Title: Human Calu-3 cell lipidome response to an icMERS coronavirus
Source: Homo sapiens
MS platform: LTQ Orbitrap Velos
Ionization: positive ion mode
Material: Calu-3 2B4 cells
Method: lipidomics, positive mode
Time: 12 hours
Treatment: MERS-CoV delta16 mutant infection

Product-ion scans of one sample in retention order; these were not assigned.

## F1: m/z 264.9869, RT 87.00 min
|Mass|Int.|
|---|---|
|248.0789|74|
|247.1880|999|
|246.1067|174|
|229.1707|48|
|223.1184|44|
|207.1396|138|
|206.0685|52|
|205.0213|121|
|193.1278|39|
|181.0582|57|
|177.0381|89|
|163.2063|56|
|151.1837|68|
|149.0757|56|
|137.1272|52|
|135.0367|74|
|125.0302|38|
|123.1082|44|
|121.1285|43|
|109.0956|54|
|97.0620|68|
|95.1257|45|

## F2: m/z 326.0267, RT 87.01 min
|Mass|Int.|
|---|---|
|267.1165|10|
|266.9896|999|
|266.0061|411|
|265.0051|30|
|248.9741|19|
|241.0421|10|
|233.1647|21|
|224.9791|345|
|223.9785|75|
|222.9940|26|

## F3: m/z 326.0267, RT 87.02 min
|Mass|Int.|
|---|---|
|309.2634|289|
|308.2471|874|
|307.2400|999|
|291.2686|78|
|289.2285|102|
|284.1704|98|
|279.2688|71|
|269.1816|58|
|268.2042|90|
|267.1050|340|
|266.0163|928|
|265.1954|184|
|263.2610|102|
|251.0741|122|
|244.1734|56|
|240.2613|54|
|238.2491|65|
|209.1677|55|
|193.1766|125|
|183.0001|150|
|181.1392|98|
|179.1825|69|

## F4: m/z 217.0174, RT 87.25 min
|Mass|Int.|
|---|---|
|199.1408|418|
|188.1005|16|
|181.0068|44|
|175.9031|111|
|175.1539|76|
|173.9025|102|
|173.0922|541|
|171.0867|38|
|161.0352|27|
|157.9090|169|
|156.9450|999|
|155.0964|452|
|151.1777|17|
|150.1588|35|
|134.8830|55|
|131.1352|20|
|128.8445|31|
|115.0402|37|
|114.0980|55|
|110.9921|16|
|95.0909|20|
|86.0870|26|

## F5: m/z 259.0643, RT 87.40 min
|Mass|Int.|
|---|---|
|242.1335|148|
|241.2120|914|
|231.1505|186|
|224.1626|129|
|223.0768|89|
|217.1149|999|
|216.0733|122|
|215.1393|86|
|212.1091|126|
|205.1146|80|
|203.2578|116|
|201.0840|84|
|200.0843|82|
|199.1399|438|
|198.1421|131|
|184.8963|185|
|177.0818|129|
|176.1522|137|
|156.8723|368|
|129.0607|81|
|123.0109|96|
|86.1072|75|

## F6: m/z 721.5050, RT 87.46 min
|Mass|Int.|
|---|---|
|704.7468|316|
|703.7431|999|
|702.9158|383|
|691.9558|220|
|685.7568|127|
|678.5588|98|
|677.5340|150|
|676.6168|101|
|664.7648|122|
|663.6009|383|
|662.6334|184|
|661.6810|628|
|660.9727|292|
|645.7034|114|
|639.3940|293|
|637.3249|189|
|636.3488|291|
|617.7960|98|
|597.6140|135|
|489.5119|114|
|469.3691|130|
|184.0354|424|

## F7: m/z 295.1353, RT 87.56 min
|Mass|Int.|
|---|---|
|278.0707|84|
|277.1667|999|
|267.2579|34|
|259.2816|134|
|253.1110|130|
|249.2118|35|
|239.1287|32|
|237.1448|527|
|236.1374|37|
|235.0746|296|
|221.2170|80|
|213.0759|39|
|207.1138|82|
|193.1890|56|
|181.1243|47|
|179.0341|87|
|177.1689|74|
|159.1341|31|
|155.0951|36|
|123.0988|88|
|109.0940|42|
|99.0477|40|

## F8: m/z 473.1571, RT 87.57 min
|Mass|Int.|
|---|---|
|447.8833|32|
|417.2193|999|
|390.9065|31|
|365.7810|29|
|361.1567|330|
|325.1610|42|
|305.0931|39|
|296.9425|73|
|237.0835|470|
|207.1047|37|
|195.0362|667|
|188.9836|31|
|163.9440|32|
|160.0050|28|
|116.9681|59|
|104.9923|124|
|103.0752|105|

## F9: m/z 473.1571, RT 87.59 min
|Mass|Int.|
|---|---|
|456.3336|96|
|455.3787|320|
|437.3723|25|
|417.2278|888|
|415.1881|114|
|413.2013|191|
|412.2553|55|
|399.2678|52|
|391.1911|77|
|387.8743|43|
|385.4442|57|
|384.3730|31|
|363.1138|27|
|329.4057|33|
|325.2447|38|
|311.3013|31|
|287.0991|27|
|281.1824|26|
|237.0276|999|
|197.1541|30|
|194.9333|124|
|103.0423|43|

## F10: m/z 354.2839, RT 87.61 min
|Mass|Int.|
|---|---|
|339.2310|11|
|337.3135|224|
|336.3180|209|
|334.9751|17|
|320.3384|14|
|312.3426|32|
|297.2310|32|
|296.2373|48|
|294.1607|74|
|292.3630|10|
|272.1285|23|
|267.0441|15|
|266.2519|22|
|199.1226|11|
|192.1809|15|
|182.0279|11|
|175.1053|567|
|164.1230|19|
|138.1467|12|
|123.0038|17|
|119.0062|12|
|103.0362|999|

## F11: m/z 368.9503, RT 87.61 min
|Mass|Int.|
|---|---|
|327.0774|70|
|326.9042|23|
|311.1850|14|
|309.1669|13|
|308.8943|16|
|295.1514|31|
|287.1957|33|
|287.1605|12|
|286.9844|48|
|286.9478|138|
|283.9091|34|
|237.1103|35|
|228.9433|15|
|209.0777|14|
|205.0461|31|
|186.9947|23|
|183.0231|28|
|181.0829|16|
|179.1058|12|
|137.1331|11|
|106.0861|67|
|104.9922|999|

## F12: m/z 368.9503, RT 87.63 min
|Mass|Int.|
|---|---|
|352.3149|31|
|351.2883|373|
|350.3372|237|
|333.2758|54|
|327.1986|85|
|323.3635|51|
|311.0482|118|
|310.2357|41|
|309.1718|286|
|307.3489|73|
|295.2822|58|
|294.2968|36|
|286.9962|999|
|281.1842|65|
|278.9642|31|
|273.2534|48|
|251.2766|32|
|237.2140|51|
|186.9655|88|
|181.1064|32|
|106.1348|36|
|104.9487|38|

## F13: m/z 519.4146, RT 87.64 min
|Mass|Int.|
|---|---|
|501.4868|940|
|486.7326|780|
|451.9811|646|
|436.3062|867|
|431.3817|758|
|429.6654|680|
|427.8394|773|
|190.0659|669|
|186.9938|999|
|158.1153|788|
|146.9329|663|
|104.9916|902|

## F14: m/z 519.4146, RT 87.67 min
|Mass|Int.|
|---|---|
|510.3086|127|
|502.5719|448|
|497.0796|107|
|483.5193|351|
|477.5516|138|
|476.8209|106|
|475.4989|221|
|461.4178|443|
|460.4044|118|
|459.4282|999|
|457.5581|196|
|445.4117|236|
|437.2745|385|
|434.2293|106|
|387.4082|200|
|377.4271|95|
|355.2543|112|
|331.3324|102|
|305.2910|117|
|283.2912|151|
|253.2194|182|
|239.1431|121|

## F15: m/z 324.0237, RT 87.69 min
|Mass|Int.|
|---|---|
|307.1872|223|
|306.2563|737|
|305.2552|999|
|288.3500|84|
|282.1414|162|
|281.2175|75|
|277.3250|144|
|267.1666|138|
|266.2815|91|
|265.1552|179|
|264.2404|473|
|263.2142|260|
|239.1158|203|
|236.1757|65|
|235.1343|88|
|221.1538|68|
|209.1818|61|
|192.9598|105|
|178.9890|151|
|169.0706|67|
|164.0880|56|
|151.1493|56|

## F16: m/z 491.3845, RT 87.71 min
|Mass|Int.|
|---|---|
|483.2530|75|
|474.3881|329|
|473.4129|999|
|455.4949|85|
|449.0451|92|
|435.3734|104|
|434.4335|46|
|433.3927|189|
|432.6849|85|
|431.3271|582|
|429.3026|66|
|417.4299|46|
|409.1089|316|
|406.1473|94|
|403.4303|116|
|389.2172|55|
|385.3857|41|
|379.3288|52|
|373.0100|46|
|339.1998|48|
|239.1952|49|
|161.0536|43|

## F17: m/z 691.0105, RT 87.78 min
|Mass|Int.|
|---|---|
|673.6458|387|
|672.7307|360|
|655.7584|41|
|647.4545|42|
|632.9695|999|
|631.4447|112|
|630.7300|117|
|629.6653|37|
|617.3944|43|
|616.4994|46|
|615.6965|43|
|609.3425|86|
|606.6317|36|
|605.9565|68|
|602.7589|41|
|561.3706|44|
|545.4282|36|
|518.3705|29|
|455.4491|136|
|449.4088|40|
|258.9961|68|
|184.0018|37|

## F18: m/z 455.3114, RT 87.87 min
|Mass|Int.|
|---|---|
|446.6640|89|
|438.4424|227|
|437.3479|999|
|436.2656|106|
|419.3027|89|
|411.0805|113|
|397.2708|260|
|396.4787|132|
|395.2903|438|
|379.3480|87|
|373.1504|447|
|371.1304|147|
|370.0751|168|
|367.2048|137|
|359.1191|141|
|355.1897|100|
|329.2426|327|
|325.2276|271|
|315.2161|327|
|283.2416|91|
|267.1113|144|
|209.0627|99|

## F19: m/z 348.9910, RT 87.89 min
|Mass|Int.|
|---|---|
|340.0804|126|
|332.3688|70|
|331.2549|999|
|330.3232|189|
|313.2636|132|
|307.1870|142|
|306.1742|92|
|305.2963|182|
|301.2287|75|
|292.2615|74|
|291.3215|261|
|290.1918|160|
|289.1831|446|
|267.0574|430|
|263.0884|77|
|261.2770|129|
|259.2187|97|
|237.2281|72|
|235.1260|97|
|209.1241|72|
|195.1210|104|
|193.2444|70|

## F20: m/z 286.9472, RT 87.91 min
|Mass|Int.|
|---|---|
|270.2250|112|
|269.2407|443|
|268.2807|182|
|259.1721|38|
|251.2928|63|
|245.1305|104|
|244.1278|95|
|231.1514|37|
|228.9934|215|
|228.1254|51|
|227.0764|83|
|225.9518|85|
|225.0990|32|
|213.1310|69|
|211.2106|28|
|205.0150|200|
|204.1832|36|
|199.1389|59|
|187.1457|48|
|177.0216|65|
|147.1266|38|
|104.9297|999|

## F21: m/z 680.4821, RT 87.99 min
|Mass|Int.|
|---|---|
|663.5490|560|
|662.6114|999|
|661.7095|139|
|650.9824|77|
|645.6559|161|
|644.5878|133|
|636.7676|176|
|624.4476|431|
|623.2709|313|
|622.1063|171|
|621.3142|136|
|620.4945|422|
|618.7539|86|
|606.5344|82|
|603.5388|86|
|599.2094|140|
|598.2302|129|
|596.3484|112|
|595.4268|404|
|568.4472|101|
|514.2114|94|
|311.3127|80|

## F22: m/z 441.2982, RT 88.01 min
|Mass|Int.|
|---|---|
|424.3704|195|
|423.4522|999|
|422.6730|95|
|405.3884|91|
|399.0215|91|
|385.2640|165|
|384.3558|153|
|383.2595|368|
|381.3713|575|
|380.6959|118|
|379.3308|94|
|367.2546|205|
|359.2526|318|
|357.2234|117|
|353.2317|141|
|315.1384|432|
|311.2567|118|
|309.2509|205|
|301.2678|98|
|283.2824|116|
|259.0526|133|
|252.9980|98|

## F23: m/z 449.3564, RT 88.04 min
|Mass|Int.|
|---|---|
|449.3592|999|
|431.4039|37|
|431.3683|21|
|338.9195|25|
|326.8007|21|
|290.2732|22|
|266.9887|44|
|179.0265|55|
|151.0285|20|
|150.0271|50|
|149.0241|47|
|123.1176|32|
|121.0414|23|
|110.0317|21|
|109.1013|38|
|104.9912|30|

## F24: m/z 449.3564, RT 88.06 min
|Mass|Int.|
|---|---|
|432.4314|115|
|431.4399|999|
|413.3584|96|
|391.2819|172|
|390.2502|97|
|389.1989|448|
|387.4330|60|
|375.3924|84|
|369.3692|69|
|367.2254|157|
|365.2733|74|
|364.1994|80|
|309.2848|172|
|308.3423|94|
|291.2484|320|
|290.1311|230|
|289.2048|125|
|287.0511|67|
|142.0457|207|
|141.0745|265|
|99.1390|107|
|85.0349|125|

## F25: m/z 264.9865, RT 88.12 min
|Mass|Int.|
|---|---|
|264.9872|824|
|251.9840|14|
|247.9721|18|
|247.2422|63|
|247.1659|12|
|246.1486|15|
|241.9874|28|
|224.9792|29|
|223.9784|251|
|222.9770|999|
|221.9928|63|
|207.0037|12|
|149.1323|15|
|135.1167|16|
|125.9361|12|
|123.1169|12|
|121.1013|14|
|111.1166|14|
|109.1013|21|
|97.1012|21|
|95.0855|23|

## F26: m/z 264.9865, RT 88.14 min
|Mass|Int.|
|---|---|
|248.2248|57|
|247.2173|999|
|246.2153|125|
|223.1359|49|
|221.1829|38|
|219.2000|49|
|207.1081|63|
|205.0999|115|
|204.1666|46|
|203.2099|40|
|195.1520|51|
|193.0837|40|
|191.0947|44|
|165.0779|69|
|163.1378|54|
|149.0784|69|
|137.0221|55|
|135.0660|68|
|123.0804|67|
|97.0831|51|
|95.0844|84|
|81.0861|40|

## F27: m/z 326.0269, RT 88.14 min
|Mass|Int.|
|---|---|
|267.9938|44|
|267.0117|144|
|266.9874|999|
|266.0058|149|
|253.1411|21|
|251.0476|42|
|249.9740|70|
|245.1485|18|
|233.0359|83|
|229.1018|21|
|224.9791|514|
|223.9948|182|
|216.9890|44|
|197.0794|29|
|183.0226|23|
|174.9925|26|
|163.0344|49|
|162.9983|21|
|153.0703|41|
|141.9964|20|
|133.0864|26|
|98.9840|166|

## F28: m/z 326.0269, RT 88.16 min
|Mass|Int.|
|---|---|
|310.3464|125|
|309.3252|510|
|308.3168|272|
|291.2084|92|
|285.1891|190|
|269.1192|77|
|268.1777|54|
|266.9971|999|
|253.1757|102|
|250.9438|396|
|249.2513|62|
|245.0780|262|
|239.2094|73|
|197.0361|157|
|183.1395|71|
|177.0334|71|
|174.9075|75|
|165.0740|93|
|137.0967|72|
|133.0604|115|
|123.0493|52|
|88.9334|63|

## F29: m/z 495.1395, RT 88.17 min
|Mass|Int.|
|---|---|
|439.2032|633|
|435.2381|11|
|383.1408|414|
|327.0781|119|
|259.0650|999|
|217.0177|28|
|109.1012|15|
|95.0854|15|

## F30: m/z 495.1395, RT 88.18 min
|Mass|Int.|
|---|---|
|478.5485|25|
|477.4062|217|
|476.4800|93|
|459.4428|34|
|439.2025|781|
|437.3452|56|
|436.3347|20|
|435.2577|97|
|433.4116|24|
|413.2019|48|
|410.3226|13|
|409.3730|15|
|407.3186|15|
|393.1581|17|
|383.2257|48|
|381.2499|18|
|365.2808|13|
|337.2971|13|
|309.1517|15|
|307.1825|14|
|259.0137|999|
|251.1816|19|
